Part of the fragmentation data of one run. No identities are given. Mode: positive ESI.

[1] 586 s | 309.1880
dominant (30-100%): 246.218, 136.974
intermediate (5-30%): 134.955, 117.071, 192.093, 193.102, 179.047, 161.033, 250.082, 115.054, 120.021, 129.127, 158.886, 107.083, 175.032, 179.011, 289.237, 105.067, 194.888, 134.980, 141.971, 102.000, 117.956, 170.957, 185.085, 237.091, 238.246, 128.985

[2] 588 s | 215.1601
dominant (30-100%): 191.085, 192.093
intermediate (5-30%): 190.078, 115.054, 142.041, 165.071, 114.047, 189.069
minor (0-5%): 204.095, 140.050, 170.093, 202.071, 100.942, 116.967

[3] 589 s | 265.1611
dominant (30-100%): 191.086, 192.093, 220.087
intermediate (5-30%): 193.100, 202.077, 203.084, 221.093, 115.053, 204.089, 97.103, 191.109, 95.058, 105.070, 163.956, 97.968, 163.085, 188.104, 189.211, 137.068, 107.049, 194.098, 101.948, 108.014, 190.080, 112.975, 231.094, 147.924, 156.984

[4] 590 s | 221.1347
dominant (30-100%): 191.085, 192.092
intermediate (5-30%): 193.099, 189.069, 165.072, 190.078, 202.079, 203.084, 204.093, 139.031
minor (0-5%): 149.022, 146.060, 143.045, 166.073, 115.054, 126.972, 134.976

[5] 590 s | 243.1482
dominant (30-100%): 191.086, 120.080, 192.099, 103.053, 105.070, 98.060, 154.074
intermediate (5-30%): 162.975, 231.079, 203.119, 115.052, 165.071, 202.076, 105.087, 131.004, 204.096, 115.974, 232.084, 140.039, 131.052, 139.087, 199.225, 152.020, 116.965, 129.014, 156.962, 168.079, 209.014

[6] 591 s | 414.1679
dominant (30-100%): 119.084, 105.069, 135.082
intermediate (5-30%): 120.088, 149.023, 239.116, 117.057, 117.069, 178.037, 128.062, 132.062, 175.117, 223.099, 115.038, 134.955, 235.110, 155.972, 167.009, 132.078, 204.022, 109.100, 175.035, 107.083, 163.121, 183.007, 250.988, 133.084, 205.102

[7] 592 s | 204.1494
dominant (30-100%): 202.076, 155.059, 189.070, 192.090, 128.060, 191.084
intermediate (5-30%): 114.047, 178.077, 129.069, 104.996, 120.080, 142.042, 115.053, 146.071, 201.073, 190.079, 130.028, 102.093, 156.975, 113.962, 97.968, 100.023, 177.045, 179.087, 97.943, 127.055, 114.994, 149.042

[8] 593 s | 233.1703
dominant (30-100%): 202.078, 126.967, 203.085, 191.084, 204.092, 142.040, 220.086, 128.963, 113.963, 165.071
intermediate (5-30%): 189.069, 192.092, 114.045, 139.986, 115.053, 131.039, 118.965, 191.119, 203.108, 114.963, 101.022, 118.999, 137.910, 97.987, 139.088, 146.037, 165.947, 166.999

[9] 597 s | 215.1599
dominant (30-100%): 191.086, 192.093
intermediate (5-30%): 190.080, 115.053, 189.070, 143.087, 98.059, 138.127, 134.954, 129.068, 171.091, 142.042, 131.001, 128.058, 96.080, 101.001, 168.088, 134.974, 154.073, 139.029, 204.094
minor (0-5%): 102.924, 172.111, 205.066, 170.099, 123.080, 169.031, 96.896

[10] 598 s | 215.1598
dominant (30-100%): 191.086
intermediate (5-30%): 192.092, 190.076, 189.071, 155.076, 98.059, 105.031, 203.085, 134.956, 115.057, 143.084, 133.929, 204.094, 118.029, 165.073, 166.087, 202.077, 98.078, 191.119, 128.061, 104.051, 100.945, 111.022, 132.074, 132.047, 132.941, 117.017, 201.070

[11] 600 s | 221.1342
dominant (30-100%): 191.085, 192.092
intermediate (5-30%): 165.070, 134.955, 189.071, 190.080, 115.057, 204.093, 205.100, 202.075
minor (0-5%): 135.928, 142.041, 105.069, 125.033, 134.977, 149.024, 95.085, 109.017, 134.036, 143.048, 146.059, 176.031, 185.079, 111.054, 177.125, 178.078, 187.005, 193.102

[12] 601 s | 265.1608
dominant (30-100%): 192.094, 191.087, 220.087, 115.053, 203.086, 202.077, 120.080, 203.100
intermediate (5-30%): 97.968, 104.908, 189.063, 98.982, 119.002, 140.996, 148.934, 152.072, 97.993, 116.970, 139.117, 219.081, 98.971, 126.978, 167.075, 114.964, 143.026, 149.095, 205.102, 105.070

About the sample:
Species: Photorhabdus or Xenorhabdus
Acquired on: impact
Preparation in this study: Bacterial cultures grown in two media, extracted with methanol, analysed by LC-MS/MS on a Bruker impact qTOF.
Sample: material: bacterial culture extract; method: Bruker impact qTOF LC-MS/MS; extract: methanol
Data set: PhotoXeno Thai screen
Repository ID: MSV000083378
